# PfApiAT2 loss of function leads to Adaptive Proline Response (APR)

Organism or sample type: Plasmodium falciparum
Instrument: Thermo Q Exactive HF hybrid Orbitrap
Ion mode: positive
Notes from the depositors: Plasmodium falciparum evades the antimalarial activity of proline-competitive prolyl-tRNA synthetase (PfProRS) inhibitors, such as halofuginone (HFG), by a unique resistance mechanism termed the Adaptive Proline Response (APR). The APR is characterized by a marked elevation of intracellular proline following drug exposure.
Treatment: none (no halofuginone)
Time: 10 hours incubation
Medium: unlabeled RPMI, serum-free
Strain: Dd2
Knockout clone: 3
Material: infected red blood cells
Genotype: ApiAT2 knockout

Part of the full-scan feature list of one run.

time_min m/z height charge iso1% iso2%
9.53 194.032 3.5e5 - - -
9.54 146.165 3.0e6 - - -
9.54 116.071 2.8e6 - - -
9.54 110.071 2.3e6 - - -
9.54 102.128 2.1e6 - - -
9.54 84.081 2.1e6 - - -
9.54 255.145 1.2e6 - - -
9.54 186.213 4.9e5 - - -
9.54 163.144 3.4e5 - - -
9.54 145.133 3.3e5 - - -
9.54 214.100 3.2e5 - - -
9.54 277.127 2.7e5 - - -
9.54 148.116 2.9e6 1 4 -
9.54 191.076 4.7e5 - - -
9.55 129.102 1.3e6 - - -
9.55 231.065 3.3e5 - - -
9.56 75.100 8.7e5 - - -
9.57 169.094 1.9e6 1 7 -
9.57 129.102 1.0e6 1 9 -
9.57 123.056 2.7e6 - - -
9.57 331.147 1.9e6 1 15 -
9.57 347.121 5.9e5 1 16 -
9.57 70.065 3.3e5 - - -
9.57 204.134 3.3e5 1 14 -
9.57 226.116 2.7e5 - - -
9.58 84.081 1.3e6 - - -
9.58 253.633 2.8e5 - - -
9.59 246.181 2.8e6 1 12 -
9.59 73.084 1.9e6 - - -
9.59 125.986 1.8e6 - - -
9.59 214.085 6.0e5 - - -
9.59 406.169 4.7e5 1 22 -
9.60 186.213 4.7e5 - - -
9.60 251.054 6.8e5 - - -
9.61 235.080 2.8e6 1 9 -
9.61 319.072 3.7e5 - - -
9.62 123.056 2.7e6 - - -
9.62 186.213 5.3e5 1 9 -
9.64 73.084 7.7e5 - - -
9.64 118.086 3.0e6 - - -
9.64 125.986 2.0e6 - - -
9.64 110.071 8.8e5 - - -
9.64 83.060 4.2e5 - - -
9.65 187.218 2.8e5 - - -
9.65 203.150 2.9e5 - - -
9.65 203.139 5.6e5 1 10 -
9.66 102.128 2.3e6 - - -
9.66 130.086 1.4e6 - - -
9.67 230.158 5.3e5 - - -
9.69 102.128 2.3e6 - - -
9.69 214.081 2.8e5 - - -
9.69 124.087 9.0e5 - - -
9.70 298.150 4.6e5 1 17 -
9.71 75.100 1.0e6 - - -
9.72 141.066 3.7e5 - - -
9.72 124.087 8.5e5 - - -
9.74 123.056 1.7e6 - - -
9.74 116.071 1.2e6 - - -
9.74 100.112 2.9e5 1 12 -
9.74 84.960 6.7e5 - - -
9.76 144.102 1.7e6 - - -
9.76 167.013 1.1e6 - - -
9.76 146.165 2.4e6 - - -
9.76 123.055 1.9e6 - - -
9.76 234.144 3.6e5 - - -
9.76 176.128 3.0e5 - - -
9.78 186.213 5.4e5 - - -
9.78 116.071 1.0e6 - - -
9.78 107.070 4.7e5 - - -
9.79 89.107 1.1e6 - - -
9.81 156.077 9.9e5 - - -
9.81 104.107 8.1e5 - - -
9.82 174.160 1.8e6 - - -
9.84 118.086 2.1e6 - - -
9.84 156.077 8.0e5 - - -
9.85 214.100 3.4e5 - - -
9.86 186.215 4.8e5 - - -
9.86 123.056 1.5e6 - - -
9.86 145.051 3.6e5 - - -
9.87 125.986 1.5e6 - - -
9.87 161.128 5.7e5 1 9 -
9.88 267.107 2.9e6 1 14 -
9.88 124.087 7.3e5 - - -
9.88 267.118 4.3e5 - - -
9.88 214.099 3.6e5 - - -
9.89 123.075 1.3e6 - - -
9.89 204.134 3.2e5 - - -
9.89 146.043 2.7e5 - - -
9.90 72.081 1.7e6 - - -
9.90 75.100 1.0e6 - - -
9.90 174.160 3.2e6 1 10 -
9.90 251.629 5.9e5 2 31 -
9.91 214.081 2.6e5 - - -
9.91 219.134 4.5e5 1 12 -
9.92 157.133 2.9e5 - - -
9.92 156.149 2.8e5 - - -
9.92 187.218 2.8e5 - - -
9.92 262.139 1.8e6 - - -
9.92 376.255 2.7e5 1 23 -
9.95 118.086 1.9e6 - - -
9.95 125.986 1.8e6 - - -
9.95 123.056 1.4e6 - - -
9.95 116.071 1.2e6 - - -
9.95 239.139 8.1e5 - - -
9.95 186.213 5.3e5 - - -
9.95 187.218 3.0e5 - - -
9.95 102.128 2.1e6 - - -
9.95 114.092 4.1e5 - - -
9.95 189.173 3.5e5 - - -
9.99 118.065 7.7e5 - - -
9.99 146.165 2.7e6 - - -
9.99 72.081 1.9e6 - - -
9.99 125.986 1.8e6 - - -
9.99 171.149 1.1e6 1 11 -
9.99 124.087 9.6e5 - - -
9.99 275.207 7.5e5 1 13 -
9.99 186.213 5.5e5 - - -
9.99 362.758 3.7e5 1 17 -
10.01 187.218 2.7e5 - - -
10.02 116.071 8.8e5 - - -
10.03 72.081 1.7e6 - - -
10.04 200.176 5.5e5 1 13 -
10.05 102.128 2.2e6 - - -
10.05 141.000 2.0e6 - - -
10.05 214.081 2.6e5 - - -
10.06 72.081 1.4e6 - - -
10.07 223.634 7.6e5 2 21 -
10.08 102.128 2.3e6 - - -
10.08 125.986 1.5e6 - - -
10.09 124.087 7.0e5 - - -
10.09 187.218 2.6e5 - - -
10.10 75.100 1.1e6 - - -
10.10 241.154 3.0e6 1 14 -
10.10 186.213 5.2e5 - - -
10.10 186.228 4.7e5 - - -
10.10 286.104 3.7e5 1 13 -
10.12 72.081 1.3e6 - - -
10.12 136.589 3.3e5 - - -
10.13 272.171 8.0e5 1 10 -
10.15 124.087 7.6e5 - - -
10.15 186.230 5.8e5 - - -
10.15 100.112 3.1e5 - - -
10.15 118.086 2.3e6 - - -
10.15 102.128 2.3e6 - - -
10.15 72.081 1.5e6 - - -
10.15 116.071 9.4e5 - - -
10.15 187.218 3.1e5 - - -
10.15 327.681 2.7e5 2 31 -
10.16 118.065 7.8e5 - - -
10.16 324.212 6.1e5 - - -
10.17 125.986 1.4e6 - - -
10.21 257.197 3.8e5 - - -
10.21 214.081 3.1e5 - - -
10.21 187.218 2.7e5 - - -
10.22 100.112 2.7e5 - - -
10.23 72.081 1.2e6 - - -
10.23 215.618 5.7e5 - - -
10.23 124.087 7.9e5 - - -
10.23 186.213 5.4e5 - - -
10.23 84.960 5.2e5 - - -
10.23 309.228 8.4e5 - - -
10.24 118.065 7.8e5 - - -
10.24 187.218 3.0e5 - - -
10.24 147.076 2.7e5 - - -
10.25 214.100 3.3e5 - - -
10.25 102.128 2.2e6 - - -
10.26 253.129 1.4e6 1 16 -
10.26 72.081 1.1e6 - - -
10.26 104.107 6.6e5 - - -
10.26 122.587 1.1e6 - - -
10.27 70.065 3.1e5 - - -
10.28 122.587 1.6e6 - - -
10.28 266.147 8.4e5 1 12 -
10.29 116.071 8.0e5 - - -
10.29 130.086 4.3e5 - - -
10.29 147.112 3.8e5 - - -
10.30 125.986 1.2e6 - - -
10.30 124.087 6.1e5 - - -
10.33 124.087 7.5e5 - - -
10.33 84.960 4.9e5 - - -
10.33 186.213 5.5e5 - - -
10.34 102.128 2.1e6 - - -
10.37 214.081 3.6e5 - - -
10.37 187.218 3.0e5 - - -
10.37 100.112 2.8e5 - - -
10.37 399.144 2.8e6 1 17 4
10.37 214.079 3.7e5 - - -
10.38 125.986 1.1e6 - - -
10.38 188.115 6.7e5 2 22 -
10.38 162.112 6.5e5 - - -
10.38 186.215 4.7e5 - - -
10.38 118.087 2.1e6 - - -
10.39 156.149 6.8e5 - - -
10.39 214.098 2.9e5 - - -
10.40 102.128 2.2e6 - - -
10.40 215.088 2.7e5 - - -
10.40 187.218 2.5e5 - - -
10.41 118.086 2.3e6 - - -
10.41 125.986 1.2e6 - - -
10.41 116.071 8.3e5 - - -
